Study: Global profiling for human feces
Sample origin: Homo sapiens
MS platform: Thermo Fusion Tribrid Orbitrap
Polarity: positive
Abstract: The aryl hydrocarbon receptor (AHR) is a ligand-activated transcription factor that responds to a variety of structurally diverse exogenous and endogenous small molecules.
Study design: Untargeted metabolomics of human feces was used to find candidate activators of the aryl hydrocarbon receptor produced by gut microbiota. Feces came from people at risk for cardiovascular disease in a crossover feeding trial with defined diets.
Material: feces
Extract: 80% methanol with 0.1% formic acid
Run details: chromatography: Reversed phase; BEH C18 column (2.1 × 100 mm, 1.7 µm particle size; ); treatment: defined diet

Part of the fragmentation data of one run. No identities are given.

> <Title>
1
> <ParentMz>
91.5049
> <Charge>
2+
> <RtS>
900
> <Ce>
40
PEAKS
59.931 <100>, 117.960 <82>, 178.282 <72>
89.002 <55>, 179.743 <35>, 55.861 <35>
65.001 <32>, 66.046 <31>, 74.373 <31>
//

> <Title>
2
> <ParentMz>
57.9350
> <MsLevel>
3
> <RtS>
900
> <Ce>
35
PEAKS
55.082 <100>, 52.995 <95>, 53.912 <88>
55.755 <86>, 51.168 <85>, 50.907 <74>
//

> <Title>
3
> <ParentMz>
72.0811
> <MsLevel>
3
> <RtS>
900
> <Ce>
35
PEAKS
52.008 <100>
//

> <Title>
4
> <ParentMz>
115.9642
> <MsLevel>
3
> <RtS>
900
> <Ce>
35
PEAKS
63.112 <100>, 74.938 <96>
//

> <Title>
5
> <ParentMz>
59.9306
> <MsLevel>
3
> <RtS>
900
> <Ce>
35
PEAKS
51.601 <100>, 56.406 <98>, 54.109 <88>
57.610 <82>, 57.531 <81>
//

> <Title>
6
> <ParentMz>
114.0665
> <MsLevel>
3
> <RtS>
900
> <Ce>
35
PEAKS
60.197 <100>
//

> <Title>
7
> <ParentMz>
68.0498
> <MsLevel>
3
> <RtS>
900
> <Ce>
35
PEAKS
59.912 <100>, 60.572 <90>, 61.890 <77>
51.562 <75>, 64.585 <66>
//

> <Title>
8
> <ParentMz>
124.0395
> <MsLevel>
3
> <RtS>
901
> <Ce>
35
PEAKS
124.039 <100>, 80.050 <40>, 78.034 <30>
83.061 <11>
//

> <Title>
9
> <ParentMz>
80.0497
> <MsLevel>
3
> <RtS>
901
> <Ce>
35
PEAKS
80.050 <100>, 53.039 <17>
//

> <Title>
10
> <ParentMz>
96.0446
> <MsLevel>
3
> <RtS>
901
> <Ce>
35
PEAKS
96.045 <100>, 78.034 <19>, 68.050 <11>
61.878 <8>
//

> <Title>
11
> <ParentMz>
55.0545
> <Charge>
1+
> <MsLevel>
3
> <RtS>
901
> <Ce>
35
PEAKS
50.205 <100>
//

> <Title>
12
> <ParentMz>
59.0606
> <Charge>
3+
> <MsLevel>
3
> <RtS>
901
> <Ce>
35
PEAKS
100.924 <100>, 56.018 <94>, 123.727 <94>
81.802 <93>, 140.209 <88>, 64.875 <87>
63.168 <87>, 61.166 <87>, 177.657 <86>
83.843 <85>, 82.926 <84>, 82.100 <82>
166.611 <82>, 81.979 <81>, 52.022 <81>
69.305 <80>, 139.174 <79>, 171.327 <79>
//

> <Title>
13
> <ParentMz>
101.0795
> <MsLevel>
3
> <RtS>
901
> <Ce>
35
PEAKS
62.669 <100>, 67.858 <100>, 81.937 <94>
//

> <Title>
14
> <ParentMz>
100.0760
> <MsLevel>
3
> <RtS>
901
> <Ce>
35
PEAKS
100.076 <100>, 56.050 <50>, 62.731 <18>
51.684 <16>, 59.745 <16>
//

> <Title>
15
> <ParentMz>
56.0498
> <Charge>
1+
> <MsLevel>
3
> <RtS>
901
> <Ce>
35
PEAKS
56.050 <100>, 50.362 <58>, 52.455 <56>
52.092 <56>, 52.239 <55>, 52.873 <49>
50.154 <48>
//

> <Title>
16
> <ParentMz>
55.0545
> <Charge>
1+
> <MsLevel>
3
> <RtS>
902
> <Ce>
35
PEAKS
52.816 <100>
//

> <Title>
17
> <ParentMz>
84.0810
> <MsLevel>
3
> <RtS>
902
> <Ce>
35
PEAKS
84.081 <100>, 56.050 <47>, 55.055 <8>
67.054 <5>, 69.058 <5>, 65.050 <4>
63.710 <4>, 54.478 <4>
//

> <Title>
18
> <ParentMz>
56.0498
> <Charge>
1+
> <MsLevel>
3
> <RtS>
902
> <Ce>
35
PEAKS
51.408 <100>, 53.597 <75>, 53.816 <74>
51.498 <73>
//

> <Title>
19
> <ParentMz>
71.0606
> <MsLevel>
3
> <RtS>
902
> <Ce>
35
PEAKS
71.061 <100>, 57.823 <29>, 55.029 <26>
//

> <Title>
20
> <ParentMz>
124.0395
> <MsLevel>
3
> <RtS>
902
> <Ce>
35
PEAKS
124.039 <100>, 80.050 <38>, 78.034 <22>
96.045 <11>, 83.061 <10>, 66.242 <9>
92.639 <9>, 103.639 <8>
//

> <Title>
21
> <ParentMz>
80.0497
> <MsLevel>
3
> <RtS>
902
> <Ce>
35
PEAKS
80.050 <100>, 53.039 <17>, 69.039 <4>
//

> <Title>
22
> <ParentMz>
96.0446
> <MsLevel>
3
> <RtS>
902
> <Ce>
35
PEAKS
96.045 <100>, 78.034 <18>, 68.050 <11>
66.246 <8>, 51.380 <8>
//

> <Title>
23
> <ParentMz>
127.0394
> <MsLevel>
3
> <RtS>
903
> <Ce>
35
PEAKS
127.040 <100>, 68.186 <29>, 83.464 <27>
//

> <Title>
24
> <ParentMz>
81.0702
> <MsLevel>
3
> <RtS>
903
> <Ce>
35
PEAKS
65.864 <100>, 61.951 <98>, 56.163 <98>
52.502 <97>, 53.365 <94>, 52.585 <93>
72.132 <90>, 69.900 <89>, 65.318 <89>
53.857 <88>, 62.825 <88>, 70.467 <87>
66.324 <86>, 53.276 <85>, 72.141 <85>
68.513 <83>, 55.930 <82>, 68.068 <73>
//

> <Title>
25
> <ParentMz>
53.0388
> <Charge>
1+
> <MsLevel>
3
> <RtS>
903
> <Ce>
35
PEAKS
50.088 <100>, 50.858 <74>, 50.017 <67>
50.625 <66>
//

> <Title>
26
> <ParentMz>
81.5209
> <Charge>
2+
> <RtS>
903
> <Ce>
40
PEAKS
56.965 <100>, 58.505 <27>, 67.510 <24>
53.039 <13>, 79.055 <11>, 126.137 <6>
//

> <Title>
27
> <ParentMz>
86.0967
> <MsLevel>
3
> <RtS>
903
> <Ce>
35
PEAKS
76.604 <100>, 65.467 <85>, 66.819 <84>
56.264 <83>, 79.673 <77>, 69.330 <77>
75.633 <77>, 51.212 <76>, 75.904 <76>
55.983 <74>, 50.205 <71>, 53.951 <68>
50.958 <67>
//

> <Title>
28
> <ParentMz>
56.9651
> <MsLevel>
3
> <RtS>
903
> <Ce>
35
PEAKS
56.965 <100>, 53.723 <57>, 53.755 <43>
52.650 <41>, 51.442 <40>, 53.270 <36>
//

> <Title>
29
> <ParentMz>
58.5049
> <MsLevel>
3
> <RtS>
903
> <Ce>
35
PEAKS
54.977 <100>, 51.829 <82>, 56.562 <81>
56.784 <74>, 53.602 <69>
//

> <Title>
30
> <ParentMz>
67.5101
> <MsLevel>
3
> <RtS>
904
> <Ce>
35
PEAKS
51.940 <100>, 50.797 <94>, 60.124 <91>
57.296 <88>, 54.287 <84>, 53.191 <84>
64.469 <84>, 58.474 <81>, 62.489 <80>
55.665 <80>, 54.463 <77>, 55.606 <75>
//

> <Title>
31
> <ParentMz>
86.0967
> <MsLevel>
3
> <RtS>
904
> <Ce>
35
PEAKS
76.041 <100>
//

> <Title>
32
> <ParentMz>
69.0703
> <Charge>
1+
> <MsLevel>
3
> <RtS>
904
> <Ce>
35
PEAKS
56.450 <100>
//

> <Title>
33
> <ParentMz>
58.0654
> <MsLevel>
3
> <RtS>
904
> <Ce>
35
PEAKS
50.770 <100>, 54.475 <92>
//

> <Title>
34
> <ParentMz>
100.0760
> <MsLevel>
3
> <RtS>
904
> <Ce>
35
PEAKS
100.075 <100>, 56.050 <26>, 70.560 <20>
82.065 <17>
//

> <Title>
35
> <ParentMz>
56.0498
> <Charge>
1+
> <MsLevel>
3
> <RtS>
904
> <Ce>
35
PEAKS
51.571 <100>, 53.879 <95>, 50.259 <93>
53.065 <92>, 52.171 <86>, 51.276 <84>
//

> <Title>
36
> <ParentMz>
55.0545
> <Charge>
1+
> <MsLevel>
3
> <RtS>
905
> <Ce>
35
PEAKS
55.084 <100>
//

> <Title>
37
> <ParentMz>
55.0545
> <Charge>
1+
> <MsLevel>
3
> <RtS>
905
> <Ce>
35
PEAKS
53.242 <100>, 50.084 <98>
//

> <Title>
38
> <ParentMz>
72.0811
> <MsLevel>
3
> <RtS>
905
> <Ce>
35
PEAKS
72.081 <100>, 55.055 <33>, 61.125 <19>
//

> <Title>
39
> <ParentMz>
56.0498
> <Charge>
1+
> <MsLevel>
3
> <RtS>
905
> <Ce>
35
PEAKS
56.050 <100>, 56.302 <61>
//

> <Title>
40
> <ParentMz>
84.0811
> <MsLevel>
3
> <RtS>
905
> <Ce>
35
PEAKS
74.561 <100>, 63.767 <95>, 77.474 <90>
65.421 <89>, 78.742 <89>, 53.438 <86>
50.475 <82>, 51.913 <77>, 59.595 <73>
58.945 <72>, 59.358 <72>, 59.753 <66>
//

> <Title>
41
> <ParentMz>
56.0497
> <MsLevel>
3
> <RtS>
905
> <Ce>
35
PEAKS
50.954 <100>, 52.579 <95>, 51.391 <94>
50.617 <88>
//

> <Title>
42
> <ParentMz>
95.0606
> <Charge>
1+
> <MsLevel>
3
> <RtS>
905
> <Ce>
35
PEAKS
95.060 <100>, 54.034 <25>, 68.050 <25>
67.701 <14>
//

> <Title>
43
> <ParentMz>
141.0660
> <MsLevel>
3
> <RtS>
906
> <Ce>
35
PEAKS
96.069 <100>, 95.060 <99>, 75.879 <71>
//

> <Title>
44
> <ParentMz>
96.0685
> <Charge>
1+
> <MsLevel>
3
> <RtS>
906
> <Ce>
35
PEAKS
68.050 <100>, 54.034 <78>, 65.977 <50>
//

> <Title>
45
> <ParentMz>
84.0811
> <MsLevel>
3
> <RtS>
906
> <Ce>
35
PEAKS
84.081 <100>, 56.050 <54>, 55.055 <8>
69.058 <4>
//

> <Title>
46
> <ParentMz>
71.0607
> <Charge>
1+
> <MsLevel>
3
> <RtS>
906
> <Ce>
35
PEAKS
71.061 <100>, 50.603 <51>, 50.076 <44>
//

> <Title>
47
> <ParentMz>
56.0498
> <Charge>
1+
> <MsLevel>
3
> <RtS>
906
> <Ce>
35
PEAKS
53.983 <100>, 50.087 <88>, 50.379 <85>
//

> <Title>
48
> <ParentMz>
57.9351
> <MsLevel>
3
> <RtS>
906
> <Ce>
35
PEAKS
57.935 <100>, 58.256 <58>
//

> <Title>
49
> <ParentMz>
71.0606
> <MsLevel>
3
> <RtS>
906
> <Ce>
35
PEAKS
71.061 <100>, 56.037 <66>, 52.963 <47>
63.027 <36>
//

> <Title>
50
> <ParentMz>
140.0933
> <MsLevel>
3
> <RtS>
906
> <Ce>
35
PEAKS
71.061 <100>
//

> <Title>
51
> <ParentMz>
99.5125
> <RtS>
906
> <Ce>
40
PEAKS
66.944 <100>, 50.870 <95>, 69.157 <89>
//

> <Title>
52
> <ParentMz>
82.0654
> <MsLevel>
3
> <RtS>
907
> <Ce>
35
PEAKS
52.608 <100>, 75.181 <95>, 59.288 <92>
//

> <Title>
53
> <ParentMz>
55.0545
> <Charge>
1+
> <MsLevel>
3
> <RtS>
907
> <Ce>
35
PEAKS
50.323 <100>
//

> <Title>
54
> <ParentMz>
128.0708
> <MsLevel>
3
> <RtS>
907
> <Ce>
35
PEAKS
90.471 <100>, 51.273 <85>
//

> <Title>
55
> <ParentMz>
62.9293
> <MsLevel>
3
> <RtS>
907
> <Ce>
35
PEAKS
62.929 <100>, 53.957 <33>, 56.169 <33>
54.141 <33>, 52.582 <32>, 54.770 <32>
61.191 <30>, 53.680 <30>, 60.464 <29>
//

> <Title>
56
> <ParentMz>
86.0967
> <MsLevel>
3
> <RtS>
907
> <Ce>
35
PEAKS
86.097 <100>, 85.571 <45>
//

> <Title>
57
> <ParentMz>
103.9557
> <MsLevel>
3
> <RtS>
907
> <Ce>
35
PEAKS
100.893 <100>, 81.244 <94>, 81.974 <87>
55.130 <86>, 94.683 <84>, 63.424 <83>
50.043 <82>, 69.268 <82>, 86.810 <82>
61.475 <79>, 78.800 <78>, 64.803 <78>
72.003 <78>, 72.949 <77>, 99.066 <77>
64.701 <77>, 68.948 <77>, 96.489 <76>
//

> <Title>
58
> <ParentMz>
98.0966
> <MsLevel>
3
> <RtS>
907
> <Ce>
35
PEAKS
98.097 <100>, 70.066 <47>, 51.078 <29>
66.052 <26>
//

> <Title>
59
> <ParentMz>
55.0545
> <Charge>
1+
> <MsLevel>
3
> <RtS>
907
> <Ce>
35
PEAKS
50.162 <100>, 51.983 <85>
//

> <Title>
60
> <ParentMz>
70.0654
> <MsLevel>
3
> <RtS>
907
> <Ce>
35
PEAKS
60.954 <100>, 66.736 <99>, 68.318 <92>
55.348 <92>, 55.043 <88>, 50.072 <88>
57.319 <86>, 51.306 <84>, 62.237 <83>
67.624 <83>, 65.290 <83>, 58.685 <83>
50.386 <83>, 51.450 <80>, 63.655 <77>
62.998 <77>
//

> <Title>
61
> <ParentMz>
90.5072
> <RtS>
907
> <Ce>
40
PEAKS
57.935 <100>, 72.081 <36>, 56.965 <13>
78.989 <7>
//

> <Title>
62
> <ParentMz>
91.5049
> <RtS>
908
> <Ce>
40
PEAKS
59.931 <100>, 89.002 <36>, 53.245 <25>
72.021 <25>, 68.408 <22>
//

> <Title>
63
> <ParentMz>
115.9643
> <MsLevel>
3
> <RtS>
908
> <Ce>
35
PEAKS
51.217 <100>, 84.561 <100>, 81.373 <90>
86.025 <89>, 63.014 <89>, 94.914 <88>
72.885 <88>, 100.507 <88>, 58.823 <87>
74.651 <86>, 71.027 <86>, 60.453 <85>
55.880 <84>, 99.255 <84>, 86.713 <83>
55.262 <82>, 82.915 <82>, 69.566 <81>
//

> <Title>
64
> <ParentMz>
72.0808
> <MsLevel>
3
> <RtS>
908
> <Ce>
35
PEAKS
58.543 <100>, 59.779 <93>, 61.712 <91>
61.581 <89>, 51.153 <88>, 60.786 <85>
63.621 <83>, 68.858 <81>, 68.042 <81>
65.135 <76>
//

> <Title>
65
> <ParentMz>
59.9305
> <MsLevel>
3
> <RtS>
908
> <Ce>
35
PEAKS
50.763 <100>, 55.608 <88>
//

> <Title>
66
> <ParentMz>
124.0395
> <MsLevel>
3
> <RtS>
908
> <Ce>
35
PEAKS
124.040 <100>, 80.050 <46>, 78.034 <21>
96.044 <12>, 114.701 <9>, 50.364 <9>
71.551 <8>
//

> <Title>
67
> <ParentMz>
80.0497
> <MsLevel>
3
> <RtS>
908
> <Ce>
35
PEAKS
80.050 <100>, 53.039 <14>, 67.255 <4>
//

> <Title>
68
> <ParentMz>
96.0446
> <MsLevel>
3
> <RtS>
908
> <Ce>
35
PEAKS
96.045 <100>, 78.034 <20>, 68.050 <12>
85.435 <7>, 62.282 <7>
//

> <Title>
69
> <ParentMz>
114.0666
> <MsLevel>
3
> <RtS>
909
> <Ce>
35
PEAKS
109.397 <100>, 92.296 <100>, 97.980 <99>
58.610 <97>, 99.318 <95>, 56.932 <95>
63.476 <94>, 68.241 <91>, 88.479 <90>
64.014 <89>, 63.384 <88>, 88.341 <86>
51.808 <85>, 92.281 <84>, 58.356 <84>
99.135 <83>, 55.955 <83>, 111.645 <82>
//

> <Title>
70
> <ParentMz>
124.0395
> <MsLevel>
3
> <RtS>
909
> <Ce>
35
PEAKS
124.039 <100>, 80.050 <46>, 78.034 <33>
96.045 <13>, 53.038 <10>, 86.891 <9>
83.062 <9>, 66.184 <9>, 87.337 <9>
120.824 <8>, 99.781 <8>
//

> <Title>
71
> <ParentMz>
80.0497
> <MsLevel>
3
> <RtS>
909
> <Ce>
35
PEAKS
80.050 <100>, 53.039 <14>, 61.544 <4>
//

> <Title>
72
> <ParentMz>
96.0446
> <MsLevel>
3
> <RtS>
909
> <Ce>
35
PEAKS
96.044 <100>, 78.034 <22>, 68.050 <9>
83.685 <8>, 55.965 <8>, 68.578 <8>
//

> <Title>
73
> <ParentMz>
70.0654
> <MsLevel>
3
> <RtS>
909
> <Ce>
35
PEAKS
70.065 <100>, 54.520 <9>
//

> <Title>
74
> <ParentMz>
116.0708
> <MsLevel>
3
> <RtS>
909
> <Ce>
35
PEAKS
105.387 <100>, 51.939 <95>, 101.068 <93>
96.008 <92>, 58.064 <91>, 82.220 <91>
62.579 <91>, 64.190 <88>, 57.116 <86>
54.035 <86>, 67.371 <85>, 70.693 <84>
59.491 <84>, 72.536 <83>, 73.445 <80>
90.831 <80>, 80.752 <79>, 64.201 <78>
//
